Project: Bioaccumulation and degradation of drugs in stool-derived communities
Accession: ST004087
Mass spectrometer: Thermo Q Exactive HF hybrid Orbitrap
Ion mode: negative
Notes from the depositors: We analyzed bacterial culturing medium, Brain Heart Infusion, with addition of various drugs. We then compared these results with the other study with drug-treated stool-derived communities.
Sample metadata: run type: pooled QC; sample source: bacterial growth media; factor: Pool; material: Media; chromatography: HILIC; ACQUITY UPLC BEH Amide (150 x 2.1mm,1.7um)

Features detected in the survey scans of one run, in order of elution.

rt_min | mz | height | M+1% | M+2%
1.81 | 309.101 | 2.0e5 | - | -
1.81 | 184.074 | 1.9e5 | - | -
1.81 | 350.144 | 1.4e5 | - | -
1.81 | 211.083 | 1.4e5 | - | -
1.81 | 282.156 | 1.2e5 | - | -
1.82 | 224.114 | 6.0e5 | 8 | -
1.82 | 313.134 | 4.8e5 | 32 | -
1.82 | 294.028 | 3.0e5 | - | -
1.82 | 254.124 | 1.9e5 | - | -
1.82 | 188.933 | 1.4e5 | - | -
1.82 | 262.091 | 1.3e5 | - | -
1.82 | 142.995 | 1.2e5 | - | -
1.83 | 143.045 | 8.4e5 | 5 | -
1.83 | 427.127 | 1.4e5 | - | -
1.83 | 245.078 | 4.4e5 | - | -
1.83 | 241.083 | 4.3e5 | 11 | -
1.83 | 169.061 | 1.5e5 | - | -
1.83 | 330.078 | 1.3e5 | - | -
1.83 | 263.088 | 1.2e5 | - | -
1.84 | 197.056 | 1.5e5 | - | -
1.85 | 425.241 | 9.7e5 | 22 | -
1.85 | 101.024 | 6.7e5 | - | -
1.85 | 184.061 | 5.4e5 | 11 | -
1.85 | 99.044 | 2.8e5 | - | -
1.85 | 174.933 | 2.7e5 | - | -
1.85 | 298.055 | 1.5e5 | - | -
1.86 | 68.995 | 8.1e5 | - | -
1.86 | 745.358 | 7.1e5 | 48 | 11
1.86 | 255.072 | 5.0e5 | 9 | -
1.86 | 215.049 | 3.3e5 | - | -
1.86 | 313.114 | 3.3e5 | - | -
1.86 | 275.039 | 2.5e5 | - | -
1.86 | 261.088 | 2.5e5 | - | -
1.86 | 245.114 | 2.4e5 | - | -
1.86 | 101.004 | 1.8e5 | - | -
1.86 | 154.061 | 1.4e5 | - | -
1.86 | 200.056 | 2.6e5 | - | -
1.86 | 485.262 | 1.8e5 | - | -
1.86 | 467.251 | 1.3e5 | - | -
1.86 | 508.278 | 1.2e5 | - | -
1.87 | 229.119 | 3.9e5 | 15 | -
1.87 | 209.104 | 1.8e5 | - | -
1.88 | 113.008 | 2.1e5 | - | -
1.88 | 249.055 | 1.3e5 | - | -
1.88 | 191.002 | 9.7e5 | 8 | -
1.88 | 338.100 | 1.9e5 | - | -
1.88 | 455.167 | 1.3e5 | - | -
1.89 | 600.251 | 1.2e6 | 35 | 9
1.89 | 338.172 | 1.2e6 | 18 | -
1.89 | 231.044 | 7.7e5 | 12 | -
1.89 | 164.057 | 5.9e5 | - | -
1.89 | 389.097 | 4.7e5 | 21 | -
1.89 | 426.150 | 4.6e5 | 24 | -
1.89 | 375.152 | 4.1e5 | 15 | -
1.89 | 348.133 | 3.8e5 | 17 | 33
1.89 | 551.215 | 3.5e5 | 31 | -
1.89 | 519.210 | 3.4e5 | - | -
1.89 | 209.049 | 3.3e5 | - | -
1.89 | 376.224 | 1.4e5 | - | -
1.89 | 311.081 | 1.3e5 | - | -
1.89 | 303.120 | 1.3e5 | - | -
1.89 | 375.029 | 1.2e5 | - | -
1.89 | 173.002 | 1.2e5 | - | -
1.90 | 152.057 | 1.4e6 | - | -
1.90 | 356.256 | 9.3e5 | 24 | -
1.90 | 124.062 | 6.8e5 | - | -
1.90 | 588.269 | 4.0e5 | 37 | -
1.90 | 389.157 | 3.4e5 | 28 | -
1.90 | 441.199 | 3.1e5 | 27 | -
1.90 | 566.284 | 1.9e5 | - | -
1.90 | 514.198 | 1.5e5 | - | -
1.90 | 326.091 | 1.4e5 | - | -
1.91 | 540.268 | 1.4e6 | 29 | -
1.91 | 336.120 | 9.9e5 | 18 | -
1.91 | 518.226 | 5.7e5 | 25 | -
1.91 | 135.970 | 1.5e5 | - | -
1.91 | 273.109 | 1.3e5 | - | -
1.91 | 342.100 | 9.4e5 | - | -
1.91 | 361.162 | 6.4e5 | 19 | -
1.91 | 427.137 | 5.4e5 | - | -
1.91 | 228.101 | 5.4e5 | - | -
1.91 | 271.146 | 4.7e5 | - | -
1.91 | 200.092 | 4.6e5 | - | -
1.91 | 112.963 | 2.5e5 | - | -
1.91 | 175.024 | 2.1e5 | - | -
1.91 | 136.991 | 1.8e5 | - | -
1.91 | 271.111 | 1.6e5 | - | -
1.91 | 584.367 | 1.4e5 | - | -
1.91 | 370.199 | 1.2e5 | - | -
1.91 | 325.081 | 1.2e5 | - | -
1.92 | 311.065 | 2.7e5 | - | -
1.92 | 132.056 | 2.7e5 | - | -
1.92 | 285.084 | 2.5e5 | - | -
1.92 | 108.019 | 2.4e5 | - | -
1.92 | 245.086 | 1.8e5 | - | -
1.92 | 113.806 | 1.5e5 | - | -
1.92 | 737.247 | 1.5e5 | - | -
1.92 | 209.012 | 1.3e5 | - | -
1.92 | 401.119 | 1.2e5 | - | -
1.93 | 265.019 | 1.3e6 | - | -
1.93 | 201.034 | 1.2e6 | 8 | -
1.93 | 263.081 | 1.1e6 | 13 | 28
1.93 | 152.023 | 7.2e5 | - | -
1.93 | 157.036 | 5.8e5 | - | -
1.93 | 429.145 | 5.3e5 | - | -
1.93 | 353.068 | 5.1e5 | - | -
1.93 | 303.060 | 4.2e5 | - | -
1.93 | 472.194 | 3.9e5 | 33 | -
1.93 | 296.957 | 3.3e5 | - | -
1.93 | 477.197 | 2.3e5 | - | -
1.93 | 214.022 | 2.2e5 | - | -
1.93 | 404.183 | 2.1e5 | - | -
1.93 | 260.114 | 2.0e5 | - | -
1.93 | 479.063 | 1.9e5 | - | -
1.93 | 167.001 | 1.9e5 | - | -
1.93 | 505.267 | 1.8e5 | - | -
1.93 | 113.803 | 1.8e5 | - | -
1.93 | 228.069 | 1.6e5 | - | -
1.93 | 194.012 | 1.6e5 | - | -
1.93 | 267.010 | 1.4e5 | - | -
1.93 | 353.122 | 1.2e5 | - | -
1.93 | 555.140 | 1.2e5 | - | -
1.94 | 152.986 | 1.2e6 | - | -
1.94 | 466.149 | 5.1e5 | 23 | -
1.94 | 172.097 | 4.6e5 | - | -
1.94 | 250.139 | 4.4e5 | - | -
1.94 | 373.034 | 4.1e5 | 22 | -
1.94 | 327.029 | 3.3e5 | - | -
1.94 | 385.148 | 2.5e5 | - | -
1.94 | 552.199 | 1.9e5 | - | -
1.94 | 363.168 | 1.9e5 | - | -
1.94 | 430.183 | 1.5e5 | - | -
1.94 | 351.093 | 1.4e5 | - | -
1.94 | 180.033 | 1.3e5 | - | -
1.94 | 228.171 | 1.3e5 | - | -
1.94 | 84.950 | 1.2e5 | - | -
1.94 | 68.995 | 8.4e5 | - | -
1.94 | 629.237 | 5.0e5 | 27 | -
1.94 | 429.200 | 3.3e5 | - | -
1.94 | 425.205 | 3.1e5 | - | -
1.94 | 124.040 | 2.7e5 | - | -
1.94 | 471.262 | 2.6e5 | - | -
1.94 | 82.953 | 2.6e5 | - | -
1.94 | 295.091 | 2.3e5 | - | -
1.94 | 521.225 | 1.9e5 | - | -
1.94 | 416.204 | 1.9e5 | - | -
1.94 | 248.080 | 1.9e5 | - | -
1.94 | 204.070 | 1.4e5 | - | -
1.94 | 331.022 | 1.4e5 | - | -
1.94 | 285.000 | 1.3e5 | - | -
1.95 | 201.088 | 1.0e6 | 11 | -
1.95 | 202.072 | 4.8e5 | - | -
1.95 | 293.115 | 4.2e5 | 17 | -
1.95 | 494.178 | 2.8e5 | - | -
1.95 | 386.157 | 2.7e5 | - | -
1.95 | 390.240 | 2.6e5 | - | -
1.95 | 572.273 | 2.3e5 | - | -
1.95 | 315.081 | 2.2e5 | - | -
1.95 | 149.045 | 1.8e5 | - | -
1.95 | 377.111 | 1.6e5 | - | -
1.95 | 602.321 | 1.3e5 | - | -
1.95 | 350.091 | 1.3e5 | - | -
1.95 | 426.236 | 1.3e5 | - | -
1.95 | 382.103 | 1.2e5 | - | -
1.96 | 188.092 | 4.8e5 | - | -
1.96 | 154.980 | 2.7e5 | - | -
1.96 | 185.056 | 2.2e5 | - | -
1.96 | 570.351 | 1.8e5 | - | -
1.96 | 227.046 | 1.3e5 | - | -
1.96 | 173.071 | 2.1e5 | - | -
1.96 | 257.089 | 1.4e5 | - | -
1.97 | 174.040 | 3.1e5 | - | -
1.97 | 290.071 | 2.8e5 | - | -
1.97 | 311.140 | 2.5e5 | - | -
1.97 | 252.948 | 1.5e5 | - | -
1.98 | 89.024 | 1.3e6 | - | -
1.98 | 255.072 | 9.7e5 | - | -
1.98 | 61.987 | 6.4e5 | - | -
1.98 | 219.077 | 2.7e5 | - | -
1.98 | 112.963 | 2.7e5 | - | -
1.98 | 213.034 | 2.6e5 | - | -
1.98 | 114.055 | 2.3e5 | - | -
1.98 | 131.034 | 2.0e5 | - | -
1.98 | 275.059 | 1.9e5 | - | -
1.98 | 269.088 | 1.5e5 | - | -
1.98 | 182.068 | 1.5e5 | - | -
1.98 | 216.036 | 1.5e5 | - | -
1.98 | 271.130 | 1.5e5 | - | -
1.98 | 186.077 | 1.3e5 | - | -
1.98 | 187.018 | 1.3e5 | - | -
1.98 | 323.092 | 1.3e5 | - | -
1.98 | 158.045 | 1.0e6 | - | -
1.98 | 225.061 | 9.4e5 | - | -
1.98 | 313.114 | 6.8e5 | - | -
1.98 | 338.110 | 6.2e5 | 16 | -
1.98 | 71.013 | 3.1e5 | - | -
1.98 | 283.120 | 2.8e5 | - | -
1.98 | 477.247 | 1.9e5 | - | -
1.98 | 143.034 | 1.8e5 | - | -
1.98 | 522.304 | 1.8e5 | - | -
